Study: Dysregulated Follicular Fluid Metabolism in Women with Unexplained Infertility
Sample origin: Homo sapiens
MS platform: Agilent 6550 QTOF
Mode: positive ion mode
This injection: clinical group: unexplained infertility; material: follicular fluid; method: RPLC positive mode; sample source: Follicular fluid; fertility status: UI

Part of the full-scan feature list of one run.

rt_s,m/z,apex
132,291.1192,5.9e2
132,253.1096,4.1e2
132,298.0957,3.3e2
133,136.0616,3.4e3
133,148.0392,2.7e3
133,171.0618,2.1e3
133,211.0856,1.1e3
133,145.0652,8.8e2
133,254.1592,7.7e2
133,246.1319,6.5e2
133,252.1073,4.6e2
133,205.1195,4.5e2
133,225.1467,3.3e2
134,118.0648,1.2e3
134,237.0670,8.4e2
134,167.0733,7.4e2
134,154.0856,7.2e2
134,157.0950,6.9e2
134,161.0375,5.8e2
134,160.0752,4.6e2
134,240.0820,4.5e2
134,190.9300,3.9e2
134,212.0876,3.3e2
135,139.0722,7.4e3
135,120.0818,2.9e3
135,235.0703,1.6e3
135,188.1268,1.4e3
135,234.0738,1.1e3
135,163.0370,1.1e3
135,233.0785,9.1e2
135,236.0700,8.1e2
135,144.0641,6.9e2
135,240.1581,5.0e2
135,255.0461,4.6e2
135,173.1309,3.9e2
135,276.9774,3.5e2
135,219.1030,3.3e2
136,130.0494,4.6e3
136,142.0855,3.5e3
136,156.0761,1.7e3
